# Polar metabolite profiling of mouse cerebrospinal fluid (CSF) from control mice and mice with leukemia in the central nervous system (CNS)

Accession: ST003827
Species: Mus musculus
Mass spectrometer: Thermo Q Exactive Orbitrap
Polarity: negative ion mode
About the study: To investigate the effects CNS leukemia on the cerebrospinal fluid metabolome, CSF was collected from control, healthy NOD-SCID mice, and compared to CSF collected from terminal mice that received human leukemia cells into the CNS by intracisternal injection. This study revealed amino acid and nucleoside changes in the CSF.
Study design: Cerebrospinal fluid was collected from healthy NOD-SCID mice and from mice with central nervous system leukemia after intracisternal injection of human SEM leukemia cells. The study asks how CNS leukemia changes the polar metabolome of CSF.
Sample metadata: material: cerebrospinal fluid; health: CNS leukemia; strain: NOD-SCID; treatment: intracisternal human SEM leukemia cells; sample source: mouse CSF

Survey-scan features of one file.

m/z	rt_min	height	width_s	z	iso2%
154.996	5.73	4.2e6	6	-	-
232.993	5.73	3.6e6	4	-	-
184.023	5.73	1.6e6	6	-	-
309.993	5.73	1.5e6	6	-	-
322.989	5.73	1.4e6	17	-	-
588.040	5.73	1.4e6	6	-	-
305.978	5.73	1.2e6	6	-	-
261.973	5.76	3.4e6	6	-	-
100.040	5.76	2.6e6	6	-	-
226.009	5.76	2.6e6	8	-	-
139.023	5.76	2.0e6	21	-	-
306.055	5.76	1.9e6	5	-	-
243.985	5.76	1.8e6	5	-	-
294.055	5.76	1.6e6	5	-	-
270.026	5.78	1.3e6	8	-	-
130.051	5.78	1.2e6	8	-	-
154.996	5.81	4.6e6	5	-	-
198.015	5.81	2.7e6	30	-	-
228.008	5.81	1.7e6	8	-	-
278.999	5.81	8.9e5	13	-	-
394.901	5.84	1.3e6	5	-	-
426.938	5.86	5.6e6	3	-	-
394.758	5.86	4.2e6	9	-	-
148.994	5.86	3.3e6	24	-	-
319.003	5.86	2.4e6	7	-	-
394.878	5.86	1.8e6	3	-	-
335.017	5.86	1.7e6	13	-	-
307.130	5.86	7.0e5	6	-	-
395.995	5.89	3.2e6	6	-	-
416.947	5.89	2.5e6	48	-	-
89.002	5.89	1.5e6	11	-	-
91.040	5.89	1.3e6	13	-	-
322.989	5.89	1.3e6	11	-	-
243.990	5.89	6.9e5	4	-	-
94.981	5.92	4.6e6	24	-	-
241.036	5.92	2.0e6	13	-	-
217.020	5.92	1.6e6	41	-	-
88.004	5.92	1.4e6	11	-	-
395.054	5.92	1.4e6	3	-	-
136.040	5.92	1.4e6	148	-	-
270.062	5.92	1.3e6	8	-	-
246.067	5.92	1.3e6	10	-	-
73.029	5.92	8.5e5	24	-	-
302.015	5.92	5.6e5	8	-	-
247.063	5.94	5.7e6	12	-	-
759.973	5.94	5.6e6	46	-	-
245.015	5.94	3.7e6	40	-	-
80.965	5.94	3.5e6	19	-	-
245.039	5.94	1.9e6	87	-	-
394.916	5.94	1.9e6	14	-	-
140.035	5.94	1.0e6	17	-	-
310.977	5.94	8.2e5	10	-	-
171.015	5.94	7.7e5	8	-	-
323.981	5.94	7.7e5	3	-	-
274.000	5.96	7.8e5	5	-	-
165.041	5.97	1.3e6	6	-	-
113.024	5.97	9.0e5	6	-	-
395.015	6.00	1.9e6	24	-	-
123.056	6.00	1.3e6	21	-	-
89.047	6.00	1.1e6	21	-	-
257.869	6.00	9.6e5	5	-	-
155.035	6.00	7.8e5	10	-	-
305.970	6.00	7.8e5	8	-	-
321.064	6.00	7.7e5	6	-	-
229.978	6.00	7.5e5	3	-	-
625.952	6.01	1.9e6	59	1	-
259.046	6.01	6.5e5	10	-	-
245.030	6.02	3.4e6	30	-	-
270.043	6.02	1.7e6	32	-	-
221.012	6.02	1.2e6	4	-	-
84.332	6.02	5.7e5	10	-	-
277.944	6.02	5.6e5	5	-	-
323.982	6.05	7.9e5	5	-	-
365.000	6.05	6.5e5	6	-	-
279.991	6.05	5.5e5	5	-	-
394.762	6.07	2.0e6	4	-	-
246.023	6.07	1.9e6	24	-	-
135.056	6.07	1.3e6	11	-	-
259.970	6.07	9.3e5	5	-	-
395.023	6.07	9.2e5	8	-	-
278.998	6.07	7.7e5	3	-	-
96.970	6.07	6.4e5	10	-	-
276.017	6.10	4.4e6	48	-	-
760.969	6.10	3.1e6	40	-	-
586.992	6.10	1.2e6	6	-	-
89.002	6.10	1.2e6	14	-	-
492.983	6.10	8.0e5	11	-	-
230.995	6.10	5.2e5	6	-	-
108.004	6.13	9.9e5	11	-	-
258.975	6.13	7.7e5	5	-	-
99.009	6.15	1.8e6	25	-	-
257.996	6.15	1.8e6	5	-	-
154.996	6.15	8.8e5	6	-	-
91.700	6.15	6.1e5	6	-	-
303.053	6.15	5.2e5	6	-	-
112.988	6.15	4.5e5	6	-	-
761.971	6.18	1.6e6	17	-	-
307.004	6.18	1.0e6	8	-	-
160.062	6.18	9.4e5	11	-	-
110.025	6.18	8.1e5	13	-	-
156.996	6.18	6.7e5	6	-	-
155.035	6.18	6.1e5	6	-	-
364.999	6.18	6.0e5	3	-	-
278.999	6.18	5.1e5	8	-	-
98.994	6.18	4.7e5	6	-	-
396.934	6.21	1.1e6	10	-	-
154.015	6.23	2.6e6	21	-	-
316.041	6.23	1.8e6	43	-	-
277.009	6.23	1.6e6	42	-	-
306.967	6.23	1.2e6	10	-	-
246.067	6.23	9.6e5	10	-	-
87.996	6.23	9.0e5	17	-	-
395.053	6.23	8.7e5	3	-	-
230.982	6.23	5.1e5	3	-	-
277.019	6.25	4.7e5	6	-	-
116.035	6.26	1.3e6	40	-	-
241.036	6.26	8.8e5	12	-	-
566.978	6.26	7.9e5	32	-	-
245.048	6.26	6.0e5	3	-	-
336.065	6.26	5.7e5	6	-	-
288.041	6.26	4.7e5	17	-	-
91.700	6.26	4.6e5	22	-	-
394.916	6.28	1.0e6	9	-	-
235.046	6.28	7.9e5	15	-	-
289.037	6.29	2.2e6	36	-	-
99.009	6.29	1.5e6	19	-	-
187.049	6.29	1.5e6	6	-	-
139.023	6.29	7.2e5	8	-	-
364.999	6.29	6.0e5	9	-	-
203.083	6.29	5.8e5	8	-	-
403.069	6.31	1.0e6	4	-	-
359.062	6.31	5.2e5	8	-	-
243.051	6.31	4.8e5	4	-	-
131.035	6.31	4.6e5	6	-	-
160.025	6.31	4.5e5	6	-	-
141.019	6.34	2.0e6	8	-	-
201.088	6.34	1.2e6	22	-	-
813.925	6.34	1.1e6	35	-	-
89.002	6.34	1.1e6	8	-	-
233.982	6.34	6.3e5	6	-	-
148.033	6.34	5.2e5	6	-	-
152.985	6.34	4.7e5	8	-	-
812.923	6.36	3.6e6	57	-	-
154.058	6.36	2.1e6	19	-	-
395.172	6.36	1.5e6	8	-	-
148.044	6.36	1.2e6	13	-	-
197.977	6.36	6.7e5	11	-	-
394.909	6.36	5.7e5	5	-	-
135.986	6.36	5.5e5	6	-	-
183.030	6.36	4.9e5	11	-	-
492.983	6.36	4.9e5	13	-	-
395.053	6.36	4.7e5	4	-	-
128.035	6.39	4.8e6	52	-	-
159.030	6.39	3.9e6	24	-	-
171.005	6.39	3.5e6	27	-	-
221.012	6.39	1.1e6	8	-	-
726.996	6.39	8.5e5	11	-	-
275.058	6.39	7.6e5	5	-	-
198.041	6.39	5.8e5	6	-	-
122.025	6.39	5.6e5	17	-	-
83.014	6.39	5.2e5	8	-	-
73.029	6.39	5.0e5	8	-	-
237.125	6.39	4.8e5	8	-	-
689.027	6.41	5.3e5	50	-	-
243.032	6.42	3.2e6	32	-	-
322.687	6.42	5.8e5	21	-	-
588.040	6.42	5.4e5	5	-	-
166.054	6.42	5.2e5	10	-	-
586.009	6.42	4.5e5	8	-	-
286.919	6.44	1.2e6	52	-	-
585.012	6.44	8.1e5	22	-	-
146.018	6.44	6.8e5	32	-	-
229.083	6.44	5.3e5	16	-	-
133.031	6.44	5.0e5	21	-	-
89.028	6.47	3.4e6	5	-	-
71.014	6.47	3.0e6	30	-	-
100.040	6.47	2.5e6	49	-	-
91.029	6.50	4.1e6	40	-	-
187.049	6.50	2.8e6	10	-	-
172.025	6.50	2.4e6	19	-	-
141.019	6.50	1.7e6	8	-	-
179.056	6.50	1.3e6	49	-	-
157.062	6.50	7.6e5	16	-	-
89.034	6.50	6.4e5	14	-	-
219.068	6.50	5.7e5	6	-	-
216.056	6.50	4.9e5	10	-	-
217.035	6.50	4.7e5	6	-	-
127.015	6.50	4.7e5	16	-	-
161.009	6.52	3.4e6	33	-	-
582.019	6.52	2.0e6	32	-	-
584.019	6.52	1.8e6	27	-	-
139.051	6.52	8.6e5	14	-	-
237.062	6.52	8.4e5	8	-	-
89.033	6.52	6.3e5	6	-	-
726.996	6.52	5.6e5	6	-	-
90.031	6.52	4.7e5	11	-	-
627.949	6.52	4.5e5	22	-	-
189.046	6.55	2.1e6	24	-	-
114.024	6.55	9.2e5	24	-	-
233.048	6.55	5.2e5	4	-	-
